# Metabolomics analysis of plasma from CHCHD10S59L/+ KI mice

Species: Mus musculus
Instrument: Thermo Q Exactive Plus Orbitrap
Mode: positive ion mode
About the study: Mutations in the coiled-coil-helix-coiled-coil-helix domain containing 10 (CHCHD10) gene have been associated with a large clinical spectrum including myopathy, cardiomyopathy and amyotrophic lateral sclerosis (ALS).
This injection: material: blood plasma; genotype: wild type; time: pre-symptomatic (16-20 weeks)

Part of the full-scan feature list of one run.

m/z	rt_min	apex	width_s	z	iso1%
221.111	9.05	7.8e5	5	-	-
297.263	9.05	2.9e5	4	-	-
606.415	9.05	7.9e5	5	1	36
618.379	9.05	6.5e5	5	1	32
341.317	9.05	3.6e5	5	1	28
803.558	9.06	6.4e5	4	1	42
155.082	9.06	5.0e5	4	-	-
173.092	9.06	3.6e5	5	-	-
504.835	9.06	3.4e5	36	-	-
339.229	9.06	3.1e5	6	-	-
333.164	9.06	2.8e5	5	-	-
344.219	9.06	3.2e5	3	1	19
648.389	9.07	3.8e5	4	1	34
632.335	9.07	3.1e5	4	1	33
616.360	9.07	2.9e5	4	1	33
342.140	9.07	7.7e5	3	-	-
276.181	9.07	4.6e5	3	-	-
157.098	9.07	3.1e5	5	-	-
311.234	9.08	5.0e5	5	1	19
530.349	9.08	4.2e5	4	1	40
370.308	9.08	3.7e5	4	-	-
323.234	9.08	2.8e5	6	1	20
540.903	9.09	4.7e5	6	-	-
541.405	9.11	3.9e5	6	2	38
652.457	9.11	3.3e5	3	1	34
622.410	9.13	8.5e5	4	1	38
86.061	9.13	7.4e5	42	-	-
608.467	9.14	2.1e6	3	1	40
622.373	9.14	9.5e5	8	1	33
576.422	9.14	9.4e5	4	-	-
594.414	9.14	6.4e5	4	1	35
74.097	9.14	9.2e5	18	-	-
722.462	9.15	3.2e5	12	-	-
736.442	9.16	3.5e5	9	1	43
317.219	9.16	3.7e5	3	-	-
552.404	9.17	2.9e5	3	1	33
636.425	9.18	4.3e5	4	-	-
580.398	9.18	1.1e6	5	1	37
634.374	9.18	3.2e5	4	1	35
703.541	9.19	5.6e5	4	1	47
342.141	9.20	4.9e5	2	1	17
330.203	9.20	2.8e5	2	-	-
530.349	9.20	3.2e5	1	-	-
170.118	9.21	9.1e5	3	-	-
188.129	9.21	3.3e5	5	-	-
295.130	9.21	4.5e5	3	-	-
592.399	9.22	5.4e5	5	1	32
594.451	9.22	3.5e5	4	1	43
646.410	9.22	2.9e5	5	1	38
694.431	9.22	6.5e5	5	1	37
72.082	9.23	8.6e5	20	-	-
88.076	9.23	1.7e6	34	-	-
148.133	9.23	5.5e5	4	1	11
678.400	9.23	3.3e5	15	-	-
606.451	9.24	8.3e5	3	1	34
550.388	9.24	6.6e5	4	1	33
680.416	9.24	5.4e5	6	1	34
602.344	9.24	3.0e5	5	1	37
119.090	9.24	3.8e5	30	-	-
527.813	9.25	5.7e5	6	1	27
618.319	9.25	5.1e5	5	1	29
508.378	9.26	4.5e5	3	1	26
538.388	9.27	4.7e5	4	1	32
144.102	9.28	1.2e6	4	-	-
528.315	9.28	3.7e5	6	-	-
580.435	9.29	1.6e6	3	1	34
638.405	9.31	4.5e5	5	-	-
330.203	9.31	3.3e5	4	-	-
748.479	9.32	9.7e5	3	1	35
375.211	9.32	6.6e5	2	1	28
342.141	9.32	5.8e5	2	-	-
311.234	9.32	5.3e5	6	1	20
370.308	9.32	4.4e5	5	1	20
84.045	9.32	4.3e5	4	-	-
530.349	9.32	4.2e5	1	-	-
102.056	9.32	3.9e5	5	-	-
130.050	9.32	6.9e5	3	-	-
624.425	9.33	6.9e5	3	1	34
166.087	9.33	6.7e5	11	-	-
434.303	9.34	8.9e5	3	1	29
664.420	9.34	3.4e5	4	1	36
125.000	9.36	3.3e5	6	-	-
567.386	9.36	3.8e5	5	1	24
682.431	9.36	3.2e5	4	1	42
562.329	9.37	1.2e6	3	1	25
566.347	9.37	3.6e5	8	1	32
184.074	9.37	1.7e6	6	1	8
566.383	9.37	1.1e6	5	-	-
632.394	9.37	5.8e5	4	-	-
76.040	9.37	4.0e5	2	-	-
746.462	9.37	3.7e5	3	1	48
546.356	9.38	1.7e6	3	1	29
566.418	9.38	2.6e5	3	1	33
578.420	9.39	8.1e5	3	1	36
666.400	9.39	1.4e6	5	1	39
608.394	9.39	1.2e6	3	1	30
608.358	9.40	3.2e5	3	-	-
618.378	9.41	8.0e5	5	1	38
304.143	9.41	6.0e5	7	2	46
690.436	9.41	4.4e5	4	1	41
152.071	9.41	6.5e5	5	1	12
530.349	9.41	3.9e5	2	-	-
74.097	9.42	8.5e5	5	-	-
652.420	9.42	5.1e5	8	-	-
652.384	9.43	1.3e6	6	1	38
560.313	9.43	6.1e5	3	1	30
542.325	9.44	1.2e6	3	1	31
72.082	9.44	6.6e5	2	-	-
722.426	9.44	2.8e5	34	-	-
85.029	9.45	3.4e5	1	-	-
61.041	9.46	5.3e5	32	-	-
530.349	9.47	3.6e5	2	-	-
510.357	9.47	1.7e6	3	1	28
480.346	9.47	1.4e6	3	1	26
58.066	9.48	5.7e5	1	-	-
596.394	9.48	6.7e5	4	-	-
72.082	9.48	6.5e5	2	-	-
74.097	9.49	1.1e6	4	-	-
195.123	9.49	2.7e5	40	-	-
290.629	9.50	9.0e5	10	-	-
112.076	9.50	7.4e5	43	-	-
145.050	9.50	1.6e6	4	1	8
141.959	9.50	7.3e5	47	-	-
280.264	9.50	4.3e5	4	-	-
59.074	9.50	4.0e5	3	-	-
296.259	9.51	1.2e6	7	1	22
144.102	9.51	9.6e5	4	1	7
375.211	9.51	6.1e5	3	1	25
171.150	9.51	4.8e5	43	-	-
58.066	9.51	8.0e5	3	-	-
72.082	9.51	5.7e5	8	-	-
61.041	9.51	5.2e5	3	-	-
70.066	9.51	4.0e5	5	-	-
150.128	9.51	2.8e5	42	-	-
490.818	9.51	2.7e5	6	-	-
122.097	9.51	1.9e6	132	-	-
106.087	9.51	1.4e6	22	1	7
131.090	9.51	5.2e5	11	-	-
359.143	9.51	3.9e5	11	-	-
486.824	9.51	3.1e5	4	-	-
592.471	9.51	2.8e5	4	-	-
154.990	9.51	2.6e5	9	-	-
86.061	9.52	5.5e5	4	-	-
638.405	9.52	4.0e5	6	-	-
502.330	9.52	2.7e5	3	-	-
558.297	9.53	1.3e6	4	1	30
87.056	9.53	3.5e5	5	-	-
133.061	9.54	1.6e6	6	-	-
542.323	9.54	1.2e6	3	1	26
341.317	9.55	3.5e5	3	-	-
508.341	9.55	3.0e5	4	1	36
282.280	9.55	8.2e5	3	1	19
430.128	9.55	2.0e6	4	1	23
74.097	9.56	7.2e5	1	1	8
694.431	9.56	3.2e5	4	-	-
146.981	9.56	2.7e5	39	-	-
98.985	9.57	6.0e5	4	-	-
540.394	9.58	4.0e5	4	-	-
70.066	9.58	3.8e5	17	-	-
606.297	9.58	3.6e5	3	1	35
518.323	9.58	1.9e6	4	-	-
231.062	9.58	8.1e5	2	1	13
83.061	9.59	9.5e5	2	-	-
125.000	9.59	7.9e5	5	-	-
110.028	9.59	1.1e6	3	-	-
596.265	9.59	3.1e5	4	1	27
217.130	9.59	2.9e5	3	-	-
478.330	9.60	6.2e5	3	1	23
519.327	9.60	5.5e5	5	-	-
566.456	9.60	4.4e5	3	1	31
595.258	9.60	3.6e5	3	-	-
561.402	9.60	3.3e5	4	1	46
699.412	9.60	3.4e5	3	1	46
276.145	9.61	3.9e5	3	-	-
74.097	9.61	7.2e5	3	-	-
141.959	9.61	6.6e5	15	-	-
624.389	9.62	1.0e6	7	1	43
133.074	9.62	1.6e6	4	-	-
610.410	9.62	8.8e5	3	1	41
104.108	9.63	1.8e6	2	-	-
136.048	9.63	3.3e5	3	-	-
456.320	9.63	3.1e5	2	-	-
536.373	9.63	6.4e5	5	-	-
154.059	9.63	5.0e5	3	-	-
114.067	9.64	1.8e6	3	1	8
170.033	9.64	6.4e5	4	-	-
262.166	9.64	3.1e5	3	-	-
733.479	9.64	2.6e5	3	-	-
548.373	9.64	1.0e6	3	1	39
675.411	9.65	1.5e6	3	1	44
537.376	9.65	2.9e5	2	-	-
524.066	9.65	2.9e5	3	-	-
582.298	9.65	2.7e5	4	-	-
566.323	9.66	2.7e5	4	-	-
98.985	9.67	7.5e5	3	-	-
550.828	9.67	7.0e5	3	2	109
524.685	9.67	6.1e5	3	-	-
862.575	9.67	5.1e5	2	2	77
507.367	9.67	5.0e5	3	-	-
600.891	9.67	3.2e5	2	2	101
